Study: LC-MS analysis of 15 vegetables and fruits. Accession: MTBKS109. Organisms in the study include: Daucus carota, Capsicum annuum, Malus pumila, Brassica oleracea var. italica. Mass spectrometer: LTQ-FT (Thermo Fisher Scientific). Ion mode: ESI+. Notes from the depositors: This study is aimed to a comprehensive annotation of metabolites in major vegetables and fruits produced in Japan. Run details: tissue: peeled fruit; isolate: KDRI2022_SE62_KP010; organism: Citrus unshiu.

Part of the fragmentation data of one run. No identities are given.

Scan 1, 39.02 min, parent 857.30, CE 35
large [over 50%]: m/z 548.13	709.80	711.12	737.01
medium [10 to 50%]: m/z 307.93	515.62	528.25	592.47	608.75	610.49	639.01	676.28	694.53	710.49	721.46	764.18	799.43	838.51

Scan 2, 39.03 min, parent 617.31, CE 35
large [over 50%]: m/z 231.05
small [up to 10%]: m/z 187.85	214.09	311.08	329.32	367.51	368.38	369.37	393.40	407.15	455.29	542.43	572.40	573.35	577.45	592.38	599.38	607.84

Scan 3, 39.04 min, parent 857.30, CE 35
large [over 50%]: m/z 696.09	711.11	712.20	770.02	840.54
medium [10 to 50%]: m/z 582.50	643.56	647.62	698.69	725.25	737.97	752.62	802.80	805.31	812.50	821.46	838.39	839.51

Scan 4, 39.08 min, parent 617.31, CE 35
large [over 50%]: m/z 231.03
medium [10 to 50%]: m/z 214.03
small [up to 10%]: m/z 188.04

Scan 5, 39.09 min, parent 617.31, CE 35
large [over 50%]: m/z 231.04	232.02	456.15	472.29	574.49	600.33
medium [10 to 50%]: m/z 197.19	289.40	343.09	352.18	370.11	413.13	450.05	468.05	503.47	522.86	529.24	536.52

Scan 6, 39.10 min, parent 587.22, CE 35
large [over 50%]: m/z 231.10
medium [10 to 50%]: m/z 455.28
small [up to 10%]: m/z 214.10	229.05	246.06	341.96	377.29	425.03	454.19	456.52	494.04	497.40	552.34	560.38	564.81	568.47	569.48	570.44

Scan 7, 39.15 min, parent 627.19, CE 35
large [over 50%]: m/z 319.08	463.13	465.13	480.93
medium [10 to 50%]: m/z 361.06	429.06	447.10	505.07	573.00	591.10	608.33	609.01
small [up to 10%]: m/z 273.12	343.03	385.09	425.12	507.20	512.31

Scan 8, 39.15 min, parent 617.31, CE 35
large [over 50%]: m/z 231.05
medium [10 to 50%]: m/z 214.05
small [up to 10%]: m/z 188.06

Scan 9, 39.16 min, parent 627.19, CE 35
large [over 50%]: m/z 434.95	550.29	584.58	619.48
medium [10 to 50%]: m/z 344.20	380.26	406.84	443.91	462.69	467.91	482.21	494.24	524.49	546.49	590.53	609.68	610.37	611.73

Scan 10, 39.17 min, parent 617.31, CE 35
large [over 50%]: m/z 231.02	232.08
medium [10 to 50%]: m/z 215.15	357.18	370.33	407.28	408.37	455.10	456.29	503.28	561.06	570.35	573.56	582.10	591.35	600.28	601.34	610.08

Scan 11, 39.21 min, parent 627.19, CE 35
large [over 50%]: m/z 319.10	463.12	465.00	480.98
medium [10 to 50%]: m/z 361.20	429.21	434.16	447.11	505.08	507.06	573.01	590.99	608.35	609.26
small [up to 10%]: m/z 281.17	385.16	489.08	512.14

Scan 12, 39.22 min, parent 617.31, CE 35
large [over 50%]: m/z 231.20
medium [10 to 50%]: m/z 232.14	391.27	407.37	408.24	582.30	600.52	605.43
small [up to 10%]: m/z 214.11	214.96	224.98	278.08	455.06	456.13	469.39	497.45	543.08	573.93

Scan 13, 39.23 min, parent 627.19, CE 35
large [over 50%]: m/z 584.40	610.40
medium [10 to 50%]: m/z 301.79	332.31	464.88	466.15	470.21	481.99	506.13	512.05	513.31	532.72	541.36	546.38	568.62	587.70	592.30	618.95

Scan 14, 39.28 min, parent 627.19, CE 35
large [over 50%]: m/z 463.06	465.03	481.09
medium [10 to 50%]: m/z 281.05	319.10	361.22	385.14	429.01	447.04	480.43	494.17	495.32	506.91	537.48	573.22	591.04	608.46	609.35

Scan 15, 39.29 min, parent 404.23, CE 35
large [over 50%]: m/z 225.08	386.21
medium [10 to 50%]: m/z 177.09	207.16	288.95	301.31	311.28	358.56	359.38	395.11	395.92
small [up to 10%]: m/z 189.34	238.19	273.05	288.06	342.39	368.22	387.06

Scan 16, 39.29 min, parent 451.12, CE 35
large [over 50%]: m/z 433.31
medium [10 to 50%]: m/z 189.03	249.08	267.26	269.17	287.08	347.01	357.98	362.31	376.13	383.62	385.37	388.17	395.47	415.37	431.94	434.24	442.74

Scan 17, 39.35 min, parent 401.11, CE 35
large [over 50%]: m/z 177.04	189.12	326.24	370.29	382.64	383.31
medium [10 to 50%]: m/z 175.07	203.08	213.08	227.13	239.09	269.84	298.26	339.17	355.48	358.05	384.46	392.42

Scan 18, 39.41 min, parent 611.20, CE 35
large [over 50%]: m/z 303.14
medium [10 to 50%]: m/z 447.11	449.05	465.02	575.21	593.09
small [up to 10%]: m/z 345.09	369.20	413.14	418.23	431.23	473.15	480.19	489.19	490.93	557.14	574.56	592.41

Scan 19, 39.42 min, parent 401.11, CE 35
large [over 50%]: m/z 175.03	177.02	189.07	227.10	326.08	382.49	383.17
medium [10 to 50%]: m/z 185.17	199.19	213.02	281.10	284.12	288.13	298.18	355.65	370.20	381.18	392.84

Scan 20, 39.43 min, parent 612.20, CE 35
large [over 50%]: m/z 303.08	304.17
medium [10 to 50%]: m/z 346.02	364.26	447.17	449.88	450.48	466.13	482.34	575.82	594.10	601.51
small [up to 10%]: m/z 432.21	448.20	464.83	480.33	535.03	595.18

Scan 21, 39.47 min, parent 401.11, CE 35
large [over 50%]: m/z 175.03	177.04	227.03	326.07	382.64	383.35
medium [10 to 50%]: m/z 189.05	198.95	213.09	281.20	298.00	314.28	339.56	355.71	357.43	370.06	371.32
small [up to 10%]: m/z 356.67

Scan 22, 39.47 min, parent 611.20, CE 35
large [over 50%]: m/z 303.11
medium [10 to 50%]: m/z 345.17	413.10	431.26	447.11	449.08	465.03	480.28	575.08	592.90
small [up to 10%]: m/z 369.23	411.11	429.10	473.14	481.46	489.05	491.06	557.05

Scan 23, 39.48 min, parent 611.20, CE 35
large [over 50%]: m/z 303.04	304.13
medium [10 to 50%]: m/z 431.90	448.24	450.21	465.01	465.87	482.30	576.08	594.11
small [up to 10%]: m/z 311.10	346.13	364.16	447.56	490.18	583.95	595.39	601.54

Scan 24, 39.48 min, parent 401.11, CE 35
large [over 50%]: m/z 384.26
medium [10 to 50%]: m/z 175.03	227.02	326.07
small [up to 10%]: m/z 176.93	178.06	189.00	200.20	213.06	229.18	281.09	327.18	338.11	340.26	356.29	383.23	392.40	393.29

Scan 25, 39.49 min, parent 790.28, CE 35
large [over 50%]: m/z 690.32	759.70	772.18
medium [10 to 50%]: m/z 531.34	577.83	610.28	634.57	644.15	655.44	672.38	673.93	691.15	710.05	713.07	736.44	745.90	760.36	769.59

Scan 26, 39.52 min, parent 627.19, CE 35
large [over 50%]: m/z 584.54
medium [10 to 50%]: m/z 394.38	398.16	416.17	424.88	462.36	465.19	496.71	509.22	562.96	597.88	605.06	610.30
small [up to 10%]: m/z 362.23	481.45	545.54	567.56	611.38

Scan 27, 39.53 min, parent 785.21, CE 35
large [over 50%]: m/z 317.18	479.11	622.95
medium [10 to 50%]: m/z 425.27	456.26	555.32	582.30	638.16	639.33	659.35	667.91	668.60	718.03	748.53	755.48	762.49	766.09	767.35

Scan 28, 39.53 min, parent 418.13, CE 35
large [over 50%]: m/z 231.17	286.02	302.03	399.21
medium [10 to 50%]: m/z 152.92	166.05	185.97	256.23	268.12	303.13	318.38	325.42	329.30	366.30	372.29	382.22	385.30	400.34

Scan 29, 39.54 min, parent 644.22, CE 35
large [over 50%]: m/z 626.40	627.07
medium [10 to 50%]: m/z 319.18	412.21	463.20	465.02	481.25	482.20	498.30	514.97	526.43	527.41	625.28	634.74
small [up to 10%]: m/z 478.82	512.38	539.66	608.40

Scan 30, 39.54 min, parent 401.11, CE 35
large [over 50%]: m/z 384.14
medium [10 to 50%]: m/z 175.05	176.98	178.08	227.09	284.07	326.07	327.15	393.44
small [up to 10%]: m/z 189.11	199.15	202.96	213.01	239.13	240.23	340.26	369.28	392.79

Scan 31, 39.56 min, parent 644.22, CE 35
large [over 50%]: m/z 626.45	627.12
medium [10 to 50%]: m/z 396.28	464.93	481.99	526.36	527.31	599.43	625.50
small [up to 10%]: m/z 419.12	427.07	463.24	481.29	525.01	593.11	603.73	608.54	609.33

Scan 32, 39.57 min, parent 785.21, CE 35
large [over 50%]: m/z 317.07	479.25	622.99	754.10
medium [10 to 50%]: m/z 329.39	425.29	435.08	459.31	559.24	583.68	647.27	654.44	668.34	742.61	744.09	745.49	747.81	766.49

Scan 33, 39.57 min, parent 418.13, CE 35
large [over 50%]: m/z 230.96	286.17	302.05	399.36	400.17
medium [10 to 50%]: m/z 214.13	268.10	300.29	301.12	324.01	327.89	350.16	372.24	374.13	401.23	408.77	410.26	418.42

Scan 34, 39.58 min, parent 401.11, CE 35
large [over 50%]: m/z 384.13
medium [10 to 50%]: m/z 175.04	178.08	189.07	227.10	326.17	393.00
small [up to 10%]: m/z 177.01	199.21	213.13	228.19	284.07	284.88	327.26	340.21	356.48	372.11	374.38

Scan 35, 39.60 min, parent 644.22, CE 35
large [over 50%]: m/z 626.44	627.06
medium [10 to 50%]: m/z 319.03	384.23	412.69	463.12	464.32	465.19	509.50	525.28	527.25	591.18	599.59	606.27	608.47	625.52
small [up to 10%]: m/z 512.17	598.22

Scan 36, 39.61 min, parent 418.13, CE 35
large [over 50%]: m/z 231.12	286.10	302.13	399.17	400.22
medium [10 to 50%]: m/z 213.90	218.75	268.15	301.07	327.57	340.20	364.86	371.24	372.30	374.27	401.41	403.99	408.93

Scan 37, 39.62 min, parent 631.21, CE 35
large [over 50%]: m/z 231.03
medium [10 to 50%]: m/z 214.06
small [up to 10%]: m/z 188.05	385.29	439.48	456.07	468.31	469.23	498.16	510.97	555.40	557.70	585.97	612.49	613.24

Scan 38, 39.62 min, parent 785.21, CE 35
large [over 50%]: m/z 479.07
medium [10 to 50%]: m/z 317.23	502.87	546.48	586.45	621.98	623.31	637.32	638.14	639.00	647.12	668.17	695.36	723.64	732.60	749.84	754.79	767.30

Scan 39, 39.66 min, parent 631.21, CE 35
large [over 50%]: m/z 231.12
medium [10 to 50%]: m/z 214.06
small [up to 10%]: m/z 188.02	469.10	531.29	612.84	620.99

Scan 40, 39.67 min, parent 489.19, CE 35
large [over 50%]: m/z 357.38	413.20	471.42
medium [10 to 50%]: m/z 245.09	279.26	315.05	327.24	385.32	403.56	414.47	443.06	444.29	445.43	467.78	470.71	477.65	479.87	480.53

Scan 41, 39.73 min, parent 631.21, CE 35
large [over 50%]: m/z 231.10
small [up to 10%]: m/z 187.88	214.05	413.31	468.46	469.28	483.35	514.29	516.01	543.10	551.28	555.06	568.92	586.72	594.79	613.21

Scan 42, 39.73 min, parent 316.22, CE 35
large [over 50%]: m/z 184.97
medium [10 to 50%]: m/z 157.03
small [up to 10%]: m/z 298.11

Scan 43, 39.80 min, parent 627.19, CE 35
large [over 50%]: m/z 303.10	465.32	481.08
medium [10 to 50%]: m/z 319.10	361.18	463.10	464.67	505.15	573.18	591.04	608.46	609.14
small [up to 10%]: m/z 447.08	480.36	489.25	506.84	582.96	614.10

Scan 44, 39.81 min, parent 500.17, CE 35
large [over 50%]: m/z 308.14
medium [10 to 50%]: m/z 193.05
small [up to 10%]: m/z 161.00	161.98	179.06	370.93

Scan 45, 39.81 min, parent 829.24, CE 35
large [over 50%]: m/z 669.88	731.71	810.30	811.53
medium [10 to 50%]: m/z 482.36	512.41	540.41	542.23	546.44	580.67	606.50	616.26	655.38	698.64	736.22	738.61	785.56	800.42

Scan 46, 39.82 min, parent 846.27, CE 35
large [over 50%]: m/z 666.87
medium [10 to 50%]: m/z 474.25	521.09	626.99	648.98	666.07	671.45	683.11	756.96	761.79	811.24	813.98	828.89	833.35
small [up to 10%]: m/z 523.56	601.24	800.12	827.54

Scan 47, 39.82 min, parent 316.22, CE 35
large [over 50%]: m/z 184.98
medium [10 to 50%]: m/z 156.99
small [up to 10%]: m/z 227.11	298.21

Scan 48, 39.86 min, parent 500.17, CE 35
large [over 50%]: m/z 308.06
medium [10 to 50%]: m/z 192.98
small [up to 10%]: m/z 160.99	162.00	178.96	233.06	370.85

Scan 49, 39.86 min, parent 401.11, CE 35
large [over 50%]: m/z 177.03	235.00	383.26
medium [10 to 50%]: m/z 189.06	199.02	207.09	213.06	231.19	236.04	269.99	284.17	285.18	339.27	357.28	364.32	382.38
small [up to 10%]: m/z 144.85	184.95

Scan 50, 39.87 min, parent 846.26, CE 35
large [over 50%]: m/z 667.13
medium [10 to 50%]: m/z 521.08	649.08	666.26	683.18	708.85	810.94	828.38
small [up to 10%]: m/z 273.00	474.28	526.59	544.73	665.40	684.09	691.24	775.29	827.41	829.11

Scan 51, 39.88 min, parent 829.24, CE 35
large [over 50%]: m/z 727.59	810.55
medium [10 to 50%]: m/z 301.38	368.89	428.59	524.20	583.24	627.81	648.11	657.31	666.26	681.79	696.44	757.09	768.54	794.06	796.48	798.81

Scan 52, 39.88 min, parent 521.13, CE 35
large [over 50%]: m/z 273.06	485.12	503.04
medium [10 to 50%]: m/z 195.00	297.06	315.05	339.13	381.18	383.17
small [up to 10%]: m/z 363.14	365.04	399.27	441.02	467.08

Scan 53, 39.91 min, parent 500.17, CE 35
large [over 50%]: m/z 308.07
medium [10 to 50%]: m/z 193.05
small [up to 10%]: m/z 160.94	161.98	178.99	233.05	371.02

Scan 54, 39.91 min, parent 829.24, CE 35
large [over 50%]: m/z 258.15	361.14	459.48	666.64	717.87	741.61	746.39	766.51	778.32	780.05	810.93	821.13
medium [10 to 50%]: m/z 400.57	428.73	572.23	678.39	769.50	789.44

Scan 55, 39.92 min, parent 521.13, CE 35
large [over 50%]: m/z 273.09	315.17	503.06
medium [10 to 50%]: m/z 195.06	297.09	339.16	381.21	383.15	485.12
small [up to 10%]: m/z 363.24	365.05	399.09	467.17

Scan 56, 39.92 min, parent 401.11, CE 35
large [over 50%]: m/z 234.96
medium [10 to 50%]: m/z 176.99	207.11	231.13	236.02	239.09	284.17	339.13	357.26	382.54	383.25
small [up to 10%]: m/z 178.01	198.97	208.11	270.06	285.21	342.75	365.25

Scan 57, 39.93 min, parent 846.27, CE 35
large [over 50%]: m/z 667.16
medium [10 to 50%]: m/z 474.37	521.13	648.38	666.48	683.24	775.10	786.87	827.46
small [up to 10%]: m/z 273.04	381.17	649.01	707.25	793.31	802.34	811.02	828.52	829.22

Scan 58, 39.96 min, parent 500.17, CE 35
large [over 50%]: m/z 308.13	309.12
medium [10 to 50%]: m/z 178.93	193.00	194.03
small [up to 10%]: m/z 160.91	161.98	180.06	233.05	371.97

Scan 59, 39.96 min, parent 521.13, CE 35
large [over 50%]: m/z 273.09	503.16
medium [10 to 50%]: m/z 195.02	297.15	315.06	339.19	381.19	485.16
small [up to 10%]: m/z 363.15	365.10	383.17	399.15	423.00	467.03

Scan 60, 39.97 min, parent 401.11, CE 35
large [over 50%]: m/z 231.05	234.97	383.25
medium [10 to 50%]: m/z 176.94	207.23	208.19	225.10	236.08	239.11	270.11	284.04	339.25	355.17	357.30	372.89	382.34
small [up to 10%]: m/z 143.98	385.92

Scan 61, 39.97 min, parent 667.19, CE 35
large [over 50%]: m/z 649.04
medium [10 to 50%]: m/z 401.10	527.07	545.00	586.99	613.20	631.03
small [up to 10%]: m/z 297.20	315.32	339.16	381.09	383.09	443.00	521.21	530.17	533.14	562.86	569.23

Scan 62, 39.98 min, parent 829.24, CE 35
large [over 50%]: m/z 557.57	757.55	812.14
medium [10 to 50%]: m/z 333.07	440.13	523.32	528.11	575.12	594.37	663.98	667.31	674.36	719.60	737.45	761.24	784.77	792.93	811.25

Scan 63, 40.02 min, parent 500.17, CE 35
large [over 50%]: m/z 308.12
medium [10 to 50%]: m/z 178.97	193.01	309.12
small [up to 10%]: m/z 160.96	161.99	180.05	194.09	233.03	370.88

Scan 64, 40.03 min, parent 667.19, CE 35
large [over 50%]: m/z 649.02
medium [10 to 50%]: m/z 401.09	527.06	545.00	587.03	613.11	631.04
small [up to 10%]: m/z 297.13	339.19	381.04	383.15	419.17	443.13	521.00	533.16	551.21	562.90	569.23

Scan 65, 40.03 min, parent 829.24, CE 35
large [over 50%]: m/z 812.43
medium [10 to 50%]: m/z 361.34	458.12	471.48	547.25	636.31	668.28	698.49	710.18	710.91	732.99	747.92	751.93	776.63	795.68	798.13	811.20	818.09

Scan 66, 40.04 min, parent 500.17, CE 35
large [over 50%]: m/z 308.15	309.09	310.07
medium [10 to 50%]: m/z 178.98	193.03	194.02
small [up to 10%]: m/z 160.97	161.95	163.00	180.04	181.01	195.04	370.91	372.01

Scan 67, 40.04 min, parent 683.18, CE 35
large [over 50%]: m/z 665.02
medium [10 to 50%]: m/z 417.19	545.01	587.01	647.24
small [up to 10%]: m/z 279.19	297.18	357.22	372.23	373.37	374.20	381.27	520.49	577.39	610.86	629.01	639.21	646.55

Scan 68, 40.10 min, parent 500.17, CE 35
large [over 50%]: m/z 308.10
medium [10 to 50%]: m/z 178.97	193.04	309.07
small [up to 10%]: m/z 160.97	161.98	180.04	194.09	233.09	370.96

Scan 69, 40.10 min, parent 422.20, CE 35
large [over 50%]: m/z 224.92	243.02
medium [10 to 50%]: m/z 165.10	207.00	242.40	404.30	405.29
small [up to 10%]: m/z 161.12	201.18	260.03	312.12	340.71	377.30	387.32	395.14	398.17	398.95	403.33

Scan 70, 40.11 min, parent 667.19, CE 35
large [over 50%]: m/z 649.13
medium [10 to 50%]: m/z 401.16	521.02	545.13	587.00	613.18	631.24	648.46
small [up to 10%]: m/z 297.20	339.10	363.11	381.10	383.17	443.05	473.17	527.14	562.91	569.12

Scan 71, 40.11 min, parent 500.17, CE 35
large [over 50%]: m/z 310.10
medium [10 to 50%]: m/z 193.03	308.13	309.20
small [up to 10%]: m/z 161.01	161.94	163.99	178.98	179.94	180.90	193.98	194.99	235.14	484.43

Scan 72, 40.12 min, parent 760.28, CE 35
large [over 50%]: m/z 421.19	452.24
medium [10 to 50%]: m/z 271.00	596.21	614.12	742.15
small [up to 10%]: m/z 285.07	327.07	417.22	487.21	494.18	518.14	529.04	530.87	565.06	580.22	598.30	724.33

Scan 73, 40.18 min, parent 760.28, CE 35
large [over 50%]: m/z 452.17
medium [10 to 50%]: m/z 421.19	596.28	614.25	741.33	742.26
small [up to 10%]: m/z 271.11	285.07	287.16	327.07	463.33	487.12	518.31	531.07	580.16	583.36	598.05	724.15

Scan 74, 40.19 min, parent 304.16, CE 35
large [over 50%]: m/z 182.99
medium [10 to 50%]: m/z 134.95	152.98	286.19	287.06
small [up to 10%]: m/z 110.99	147.03	165.13
